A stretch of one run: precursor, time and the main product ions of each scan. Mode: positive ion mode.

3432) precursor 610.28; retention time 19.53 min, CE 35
592.19 4
578.26 9
577.22 23
449.19 21
448.17 99
437.02 2
436.16 12
434.25 4
413.15 2
398.20 24
397.22 100
380.24 2
369.26 3
368.14 11
366.33 5
365.19 12
336.23 3
236.22 9
224.13 4
196.08 2
195.10 19
174.28 3

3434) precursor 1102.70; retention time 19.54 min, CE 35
1084.47 52
1074.37 5
1044.28 24
989.40 9
971.42 4
892.64 17
835.36 5
834.63 3
746.30 5
666.22 100
665.15 70
648.29 34
647.34 19
638.10 4
620.37 3
619.37 4
608.26 9
607.27 8
486.25 24
485.18 22
391.27 3
339.05 9

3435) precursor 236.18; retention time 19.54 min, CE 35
87.15 16
86.12 100

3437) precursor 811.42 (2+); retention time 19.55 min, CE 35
1223.42 4
1222.46 9
1221.41 9
1166.45 6
1165.50 16
1164.56 19
1066.46 6
1065.40 9
994.44 4
793.87 4
793.22 6
788.89 4
788.08 17
737.44 19
736.63 100
727.72 8
722.70 25
680.90 15
680.03 70
666.88 3
666.10 24
308.23 3

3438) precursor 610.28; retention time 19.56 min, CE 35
592.17 3
591.28 2
578.27 8
577.23 22
449.15 24
448.13 100
437.18 2
436.05 13
434.15 2
398.30 20
397.20 99
368.13 11
366.20 5
365.18 14
348.23 2
336.24 3
236.15 8
224.23 3
196.18 2
195.16 19
192.19 2
174.08 4

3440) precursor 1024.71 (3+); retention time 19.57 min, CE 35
1455.22 43
1454.32 53
1445.61 28
1423.88 33
1400.20 58
1399.03 55
1341.70 64
1009.32 32
1006.56 25
1003.35 52
1000.54 24
996.25 32
993.66 40
989.51 24
976.62 42
970.06 100
967.44 32
960.72 38
958.83 31
951.37 31
946.53 30
909.55 26

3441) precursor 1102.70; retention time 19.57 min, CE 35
1084.44 37
1044.29 28
989.12 5
971.38 9
893.43 8
892.40 12
875.39 6
874.51 5
666.25 100
665.36 99
648.31 29
647.28 21
608.43 14
607.56 11
599.37 5
487.23 7
486.30 30
485.26 17
391.35 6
372.33 6
340.37 8
339.23 12

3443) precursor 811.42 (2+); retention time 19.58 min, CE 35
1222.40 14
1221.44 15
1166.47 5
1165.43 26
1164.41 28
1066.44 11
1065.42 12
995.41 5
994.41 7
793.99 7
793.12 13
789.04 7
788.16 23
736.99 98
736.36 75
727.71 8
722.96 22
722.30 8
680.95 22
680.11 100
666.90 8
666.10 37

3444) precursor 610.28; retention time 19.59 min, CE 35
592.21 3
578.34 9
577.23 22
449.23 22
448.17 99
436.14 13
434.13 2
398.26 25
397.19 100
380.01 2
369.26 2
368.23 10
366.29 4
365.18 15
348.34 2
336.22 3
236.19 8
224.26 3
196.21 2
195.10 18
192.20 2
174.11 4

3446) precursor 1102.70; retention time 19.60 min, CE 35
1084.65 38
1044.39 21
1043.46 6
971.46 10
893.30 10
892.22 9
745.51 4
666.20 100
665.23 70
648.34 25
647.26 16
608.24 10
607.14 12
599.49 4
515.23 5
504.21 5
487.35 9
486.36 18
485.22 24
357.22 5
340.03 5
339.14 10

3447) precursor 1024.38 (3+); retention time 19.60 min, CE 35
1463.44 26
1459.24 28
1454.74 72
1451.90 36
1423.16 28
1398.76 33
1370.24 28
1364.59 30
1361.49 29
1341.36 28
1332.87 26
1005.20 25
1003.62 46
1000.18 37
998.84 63
995.21 30
969.93 100
967.62 47
963.96 52
960.86 31
946.31 30
942.99 43

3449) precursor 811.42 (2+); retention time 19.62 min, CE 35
1223.48 4
1222.45 8
1221.47 10
1166.46 5
1165.48 15
1164.46 19
1066.44 6
1065.39 9
994.40 5
793.95 4
793.15 8
788.91 4
788.02 15
737.40 22
736.58 100
728.41 3
727.62 5
722.61 19
680.51 55
679.75 30
666.95 4
666.11 23

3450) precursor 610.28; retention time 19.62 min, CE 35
592.30 3
591.13 2
578.30 7
577.22 23
449.19 24
448.11 99
436.09 14
434.16 3
398.30 26
397.21 100
380.18 2
369.13 3
368.13 12
366.29 5
365.23 15
348.27 2
336.16 3
236.13 9
224.18 3
195.17 19
192.20 2
174.25 2

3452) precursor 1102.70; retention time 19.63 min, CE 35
1084.62 37
1083.64 9
1074.35 6
1044.49 25
1043.77 10
989.21 5
971.49 7
893.31 4
892.30 10
666.33 100
665.19 86
648.30 31
647.16 18
608.23 8
607.36 10
505.28 5
487.31 10
486.31 25
485.26 21
372.09 6
340.13 4
339.26 7

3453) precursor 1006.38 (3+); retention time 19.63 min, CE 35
1389.75 31
1381.67 42
1325.97 94
1324.86 30
1317.06 80
1260.23 37
1225.15 52
991.25 51
989.05 58
985.77 84
983.38 32
981.33 51
976.69 35
975.67 81
970.03 78
966.94 47
962.97 100
962.02 43
957.17 32
951.57 36
927.12 49
921.36 58

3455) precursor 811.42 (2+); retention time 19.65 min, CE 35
1223.50 3
1222.48 7
1221.54 11
1166.38 5
1165.45 14
1164.48 16
1066.44 6
1065.39 8
995.37 3
994.45 4
793.90 4
792.97 4
788.46 9
787.76 5
737.47 17
736.59 100
727.72 7
722.66 18
680.92 14
680.09 64
666.51 17
665.74 8

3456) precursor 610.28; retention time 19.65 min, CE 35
592.28 4
578.17 10
577.17 23
449.28 24
448.17 100
437.29 2
436.09 13
434.24 3
398.18 27
397.19 98
380.27 2
369.21 3
368.19 10
366.32 4
365.13 13
348.17 3
336.33 3
236.20 9
224.18 3
195.08 19
192.15 2
174.14 4

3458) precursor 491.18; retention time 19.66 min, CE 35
481.27 6
473.13 100
468.91 6
464.38 5
445.23 76
441.61 4
440.36 4
431.72 5
431.10 5
429.16 64
409.64 7
367.36 5
361.20 7
347.09 35
343.38 5
339.05 37
338.06 10
329.04 75
311.12 4
195.09 10
177.15 85
145.09 6

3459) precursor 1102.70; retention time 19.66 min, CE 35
1084.55 37
1059.97 5
1044.25 25
989.40 6
971.36 8
892.79 10
876.39 4
875.09 6
666.22 100
665.21 67
648.21 24
647.15 18
608.20 5
607.23 6
598.29 4
504.32 3
487.30 7
486.26 15
485.32 17
391.31 6
372.23 3
339.25 7

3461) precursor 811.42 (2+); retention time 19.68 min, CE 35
1222.45 9
1221.42 10
1166.45 6
1165.45 18
1164.47 17
1066.42 5
1065.36 9
994.33 4
794.10 4
793.27 7
788.90 4
788.07 14
737.46 21
736.58 100
727.70 6
723.45 4
722.58 19
680.46 37
679.81 34
666.84 5
666.08 23
308.15 4

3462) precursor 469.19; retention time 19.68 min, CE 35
462.59 2
452.05 5
450.79 100
438.16 3
433.32 13
432.63 34
409.31 4
397.20 2
394.22 2
393.55 2
377.18 3
371.14 3
348.98 2
330.98 8
318.55 3
308.21 3
306.90 10
302.19 4
289.31 7
288.62 4
169.14 2
163.12 3

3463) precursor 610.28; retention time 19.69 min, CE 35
592.14 3
591.20 2
578.27 8
577.25 22
449.20 25
448.19 100
437.20 3
436.20 11
434.26 4
398.22 24
397.23 98
380.17 2
369.29 3
368.21 11
366.19 5
365.19 14
336.29 2
236.17 10
224.21 3
195.09 18
192.23 2
174.10 3

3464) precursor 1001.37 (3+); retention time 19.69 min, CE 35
1445.13 25
1435.58 34
1427.13 27
1419.74 36
1318.58 36
1317.70 32
1309.28 33
1252.19 20
983.92 100
980.81 45
980.17 51
977.92 30
974.57 22
965.08 33
957.47 59
951.82 42
945.98 55
942.67 25
937.21 23
921.70 65
915.97 22
906.66 20

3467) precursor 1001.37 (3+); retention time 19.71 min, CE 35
1437.21 25
1427.09 23
1419.96 32
1318.81 25
1317.83 52
1309.97 38
1300.58 23
1294.90 22
983.77 63
980.32 44
978.52 29
977.71 37
976.60 31
957.60 100
951.60 71
948.06 45
946.79 31
945.84 51
942.37 33
941.47 27
921.76 35
916.34 31

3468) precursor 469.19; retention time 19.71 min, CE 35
457.96 4
457.35 6
454.15 9
452.64 2
451.69 2
451.03 100
450.19 33
433.37 14
432.58 38
430.72 5
427.83 3
422.37 2
406.14 3
387.72 4
384.91 2
369.17 2
340.83 3
331.25 2
313.26 4
307.19 7
289.06 5
145.18 3

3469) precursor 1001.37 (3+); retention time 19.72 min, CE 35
1437.78 35
1435.63 23
1428.70 29
1419.89 25
1336.24 25
1318.04 92
1317.30 24
1308.95 31
983.70 60
980.44 100
977.96 64
976.76 41
976.04 36
970.91 26
957.39 47
951.28 94
948.00 48
946.02 35
945.41 36
941.27 28
921.78 42
915.96 36

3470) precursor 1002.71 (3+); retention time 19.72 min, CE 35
1429.66 29
1427.82 31
1420.73 37
1319.50 30
1318.65 81
1310.28 38
986.80 44
984.52 82
983.82 30
980.93 100
978.74 36
976.71 36
975.41 40
958.26 41
957.66 61
952.85 44
951.97 51
947.86 35
946.69 34
942.51 35
922.36 78
916.38 27

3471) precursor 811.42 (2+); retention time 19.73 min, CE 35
1222.47 9
1221.43 11
1166.39 4
1165.41 14
1164.41 17
1066.42 5
1065.38 9
995.40 3
994.37 4
793.98 4
793.10 7
788.82 4
788.01 19
737.37 19
736.54 100
727.97 6
723.38 4
722.60 16
680.99 12
680.05 70
666.93 4
666.09 24

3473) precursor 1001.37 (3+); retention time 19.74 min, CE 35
1435.65 30
1420.04 35
1411.29 43
1318.15 75
1309.08 27
1272.30 26
983.86 86
981.44 31
980.56 54
978.49 38
977.61 36
976.56 34
974.71 35
957.59 100
951.87 78
946.17 38
942.65 34
922.15 63
921.31 38
916.00 41
912.42 31
890.86 33

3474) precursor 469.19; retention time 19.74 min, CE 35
451.05 100
450.06 47
440.27 4
436.20 3
433.09 23
426.26 2
419.11 2
389.15 2
386.48 9
376.91 3
370.81 3
331.06 3
330.25 6
329.12 3
312.13 4
311.20 4
307.05 6
294.27 2
293.20 5
221.29 3
205.06 3
143.25 2

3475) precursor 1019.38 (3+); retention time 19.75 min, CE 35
1462.69 32
1398.09 35
1345.53 69
1344.75 45
1336.12 34
1001.83 74
999.01 53
998.35 73
995.67 36
994.41 44
992.90 42
976.08 42
975.47 91
970.17 100
966.24 35
965.27 46
963.68 40
960.67 45
959.59 42
952.38 35
939.71 64
934.29 40

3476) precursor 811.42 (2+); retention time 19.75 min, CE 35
1222.50 8
1221.52 10
1166.56 3
1165.49 13
1164.50 20
1066.49 5
1065.41 9
994.44 4
793.63 7
792.88 4
788.07 17
737.44 16
736.57 100
728.43 3
727.69 6
723.47 3
722.59 17
680.47 38
679.81 38
666.97 4
666.10 22
308.16 3

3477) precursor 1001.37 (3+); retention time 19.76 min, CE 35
1435.53 37
1427.02 45
1419.81 34
1411.27 37
1380.10 28
1318.08 46
1309.56 29
984.05 62
980.48 100
975.08 26
970.73 27
966.03 30
963.67 37
961.18 28
957.91 35
957.18 64
952.24 39
951.40 83
938.36 28
934.95 32
921.94 58
915.73 30

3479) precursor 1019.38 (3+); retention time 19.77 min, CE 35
1463.35 40
1346.06 36
1345.26 54
1004.36 31
1002.44 44
1001.65 36
998.98 77
996.01 29
994.76 33
993.01 46
988.82 38
975.76 100
975.11 36
970.39 38
969.66 69
966.22 37
965.26 41
964.18 48
963.54 32
960.15 31
957.61 33
940.00 84

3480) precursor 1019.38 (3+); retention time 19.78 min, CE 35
1462.54 53
1446.98 33
1345.04 100
1336.24 47
1001.95 56
998.26 65
994.61 29
992.74 35
988.67 36
981.42 25
975.51 94
970.27 78
969.45 44
963.89 46
959.95 29
958.78 50
939.73 70
938.33 28
927.53 28
924.85 30
920.73 32
891.42 29

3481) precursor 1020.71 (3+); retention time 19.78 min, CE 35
1346.58 58
1345.62 73
1004.61 37
1002.77 47
999.51 49
998.86 64
995.29 35
994.36 35
989.42 51
976.63 62
975.76 100
972.73 39
971.01 71
970.11 49
964.50 70
960.74 70
959.82 41
955.12 36
953.81 34
942.23 38
940.10 41
934.51 42

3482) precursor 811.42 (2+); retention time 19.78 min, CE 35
1223.53 3
1222.43 8
1221.50 11
1166.55 4
1165.44 12
1164.44 21
1066.35 4
1065.36 8
994.43 4
793.58 7
788.87 4
788.04 16
737.39 17
736.52 100
727.59 6
723.41 3
722.59 17
680.41 39
679.77 33
666.55 12
665.90 14
308.27 4

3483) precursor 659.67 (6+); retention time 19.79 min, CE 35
853.63 34
815.06 7
805.96 19
805.10 85
796.01 7
756.33 9
707.31 10
692.05 9
674.69 9
647.15 8
644.00 7
639.40 9
638.43 100
634.24 8
632.59 7
587.25 20
569.56 7
563.05 58
554.92 22
538.65 13
530.73 52
506.37 14

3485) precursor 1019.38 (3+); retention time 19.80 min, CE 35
1454.01 21
1346.16 22
1345.12 91
1336.39 41
1001.80 41
998.43 42
994.40 31
993.09 37
989.95 24
981.66 21
975.82 96
975.18 33
970.40 27
969.63 100
966.07 26
965.05 41
963.96 57
960.52 30
958.60 31
939.86 42
928.04 24
920.88 31

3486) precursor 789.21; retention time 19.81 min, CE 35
773.13 1
766.43 2
757.73 2
728.29 1
723.76 1
703.63 1
656.72 6
627.12 4
537.07 1
507.04 1
494.98 9
477.15 3
465.13 8
399.27 1
375.11 6
333.08 100
318.13 19
317.11 3

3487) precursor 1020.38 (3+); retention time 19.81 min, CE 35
1463.39 25
1373.00 20
1346.19 25
1345.29 37
1004.44 31
1002.41 47
999.11 37
994.67 36
993.50 21
990.07 29
983.40 20
975.86 100
971.80 17
969.99 90
966.57 25
964.36 35
960.76 26
959.39 24
954.36 21
940.32 53
930.51 18
915.73 25

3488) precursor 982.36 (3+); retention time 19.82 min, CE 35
1391.62 34
1289.93 26
1289.10 44
1272.06 31
965.01 87
961.85 72
961.21 72
959.12 26
958.13 34
957.36 100
955.66 30
952.89 30
951.62 70
947.32 30
945.95 48
942.22 45
939.79 36
938.46 36
936.99 26
921.55 28
902.88 53
891.40 30

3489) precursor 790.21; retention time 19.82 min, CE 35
771.40 4
748.94 6
748.12 6
716.15 5
707.62 7
701.71 6
658.17 14
657.06 8
627.95 11
574.48 7
573.42 7
545.25 8
478.32 8
477.24 4
466.13 12
464.86 9
448.31 5
376.18 5
375.29 8
334.06 100
333.16 80
318.06 9

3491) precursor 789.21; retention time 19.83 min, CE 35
656.75 6
626.98 4
573.33 1
507.08 1
494.98 8
477.20 3
465.02 5
375.11 8
345.06 1
333.02 100
318.14 14
317.04 1

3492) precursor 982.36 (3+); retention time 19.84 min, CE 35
1400.47 26
1399.60 18
1391.67 36
1345.09 19
1290.03 44
1289.34 43
1280.57 19
965.04 70
962.03 54
961.17 41
958.64 22
957.54 91
952.90 25
951.88 100
947.90 30
946.50 36
945.74 36
942.30 41
939.94 22
939.05 26
922.35 21
902.76 58

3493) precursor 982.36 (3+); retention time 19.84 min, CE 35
1345.13 25
1342.21 25
1289.44 62
1269.32 19
964.73 80
961.59 67
958.68 26
957.40 100
955.98 23
951.64 67
948.46 22
947.67 19
945.83 35
942.12 43
940.14 28
937.64 20
936.45 39
928.60 19
927.52 24
922.68 24
902.68 52
896.96 22

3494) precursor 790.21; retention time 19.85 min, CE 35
771.86 1
656.76 8
630.39 1
626.92 6
574.37 1
573.26 4
545.33 1
507.01 2
495.02 8
477.14 3
465.15 11
403.31 1
398.99 1
387.23 1
375.16 12
334.18 1
333.11 100
318.13 13
317.02 4
273.07 1

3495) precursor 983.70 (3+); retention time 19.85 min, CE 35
1392.15 27
1290.87 18
1290.10 46
1282.01 24
1281.10 17
965.86 51
965.07 37
961.94 49
959.55 26
957.99 100
953.90 18
952.15 71
948.98 20
946.13 38
943.13 30
937.35 17
933.76 20
928.29 36
903.45 32
902.73 24
898.00 17
897.38 30

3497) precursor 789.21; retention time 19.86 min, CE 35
771.09 3
656.80 7
626.97 4
612.66 2
573.24 4
494.98 9
477.10 5
465.04 11
375.22 6
345.02 2
333.14 100
329.98 1
318.01 16
317.10 2

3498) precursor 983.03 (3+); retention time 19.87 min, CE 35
1417.11 16
1391.67 31
1290.35 27
1289.40 49
1280.98 26
967.39 27
964.94 81
962.27 26
961.47 45
957.52 100
953.15 18
951.91 75
948.94 20
946.47 23
945.49 42
942.81 27
939.10 26
933.23 17
922.24 36
902.72 60
897.13 45
891.31 26

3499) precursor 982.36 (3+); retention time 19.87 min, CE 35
1399.92 34
1391.63 26
1360.17 30
1289.44 58
1280.38 30
964.98 89
961.33 100
958.76 42
957.33 80
955.01 34
952.61 24
951.52 83
948.09 24
946.14 31
942.35 35
939.93 24
938.17 23
934.60 23
930.38 27
927.82 39
902.97 29
897.03 27

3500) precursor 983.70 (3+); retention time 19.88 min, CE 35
1392.18 28
1290.96 30
1290.17 77
1281.60 23
967.66 31
965.79 68
965.05 79
962.15 79
959.52 44
958.45 27
957.67 100
952.29 94
948.66 23
946.52 59
945.54 28
940.55 26
939.49 30
928.61 21
922.77 23
903.78 23
903.01 45
897.44 22

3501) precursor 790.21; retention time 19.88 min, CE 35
771.02 5
744.80 3
739.25 1
700.82 2
684.41 3
656.80 13
627.01 15
574.36 2
573.35 3
545.39 2
507.37 2
495.05 12
477.11 6
465.05 24
376.05 2
375.10 15
345.20 2
334.10 4
333.08 100
319.28 3
318.16 16
317.32 4

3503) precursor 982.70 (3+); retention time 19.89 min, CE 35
1416.71 30
1400.06 28
1382.64 22
1374.13 23
1289.89 27
1289.17 36
1271.59 20
967.38 22
964.86 67
963.88 25
961.56 100
958.89 38
957.54 70
955.89 28
951.62 77
945.67 46
942.89 21
936.66 21
932.97 40
927.63 29
902.78 45
897.09 25

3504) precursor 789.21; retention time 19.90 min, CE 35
771.37 1
739.74 1
706.76 1
656.85 4
627.04 4
573.09 1
495.04 11
477.10 2
465.09 8
375.03 11
345.19 1
333.03 100
318.12 17
317.08 2

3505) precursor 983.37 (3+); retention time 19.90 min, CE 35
1391.85 39
1290.35 24
1289.70 71
1281.52 29
967.85 22
965.08 84
961.69 92
959.04 43
957.70 100
956.33 37
952.44 50
951.66 77
948.11 25
946.20 88
942.93 29
939.87 23
936.71 45
933.45 27
928.46 41
916.17 21
902.94 38
897.32 42

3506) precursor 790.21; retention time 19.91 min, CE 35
774.56 21
772.05 46
768.52 17
754.14 47
739.11 100
691.12 21
687.06 17
681.27 17
671.25 13
628.16 20
607.12 13
574.24 33
573.15 19
551.59 20
490.80 21
472.28 27
443.19 15
403.34 19
386.14 10
360.61 16
333.14 14
242.29 11

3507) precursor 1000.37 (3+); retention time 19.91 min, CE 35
1443.67 16
1419.00 17
1410.15 13
1380.70 16
1317.22 17
1316.30 26
1308.16 19
982.86 49
979.77 34
975.61 100
974.08 23
969.70 62
966.31 14
963.94 40
960.63 20
954.60 12
946.68 17
945.85 21
940.03 14
932.94 13
920.73 27
882.21 12

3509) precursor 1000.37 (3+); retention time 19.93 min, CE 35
1419.39 24
1418.69 20
1395.19 18
1381.16 18
1317.04 49
1316.05 18
1308.06 21
983.10 30
979.67 54
975.62 100
973.86 23
969.90 49
966.36 38
964.33 24
963.25 17
960.35 22
957.32 25
952.16 42
940.52 28
937.64 23
920.49 36
911.46 21

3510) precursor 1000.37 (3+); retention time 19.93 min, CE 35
1418.28 24
1409.83 28
1317.05 23
1316.32 64
1307.76 26
983.12 60
982.24 41
979.78 93
979.12 39
976.83 27
975.51 100
970.68 31
969.60 76
966.08 40
963.57 51
960.41 28
957.58 28
951.24 34
940.03 25
934.21 31
931.03 25
920.85 39

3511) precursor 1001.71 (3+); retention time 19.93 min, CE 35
1419.34 13
1410.11 14
1317.36 17
1316.64 16
983.40 25
980.15 37
977.68 16
976.15 100
974.18 14
972.08 14
970.75 49
970.02 41
964.84 33
964.18 19
957.63 14
952.53 17
951.52 14
946.39 21
940.58 14
937.20 15
921.13 13
902.22 13

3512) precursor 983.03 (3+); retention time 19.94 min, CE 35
1392.09 23
1391.47 19
1290.32 26
1289.72 28
1289.04 34
1281.17 18
1272.10 19
967.06 40
964.88 100
961.91 74
961.18 48
957.55 61
951.89 55
948.01 22
945.83 41
944.61 26
938.50 21
928.97 21
922.10 28
916.06 22
902.95 36
897.32 26

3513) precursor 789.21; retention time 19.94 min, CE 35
772.08 23
771.33 62
756.90 100
744.54 35
728.07 40
718.33 27
708.28 25
681.83 48
672.31 23
664.39 40
652.79 56
627.32 36
616.39 78
601.31 47
506.99 22
414.54 26
364.33 49
347.30 20
346.36 58
333.24 39
325.12 43
322.71 24

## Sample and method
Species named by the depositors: Spinacia oleracea
Mass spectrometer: LTQ-FT (Thermo Fisher Scientific)
Sample: treatment: UV cut film; cultivar: Kurohaminstarland; organism: Spinacia oleracea; tissue: leaf
Repository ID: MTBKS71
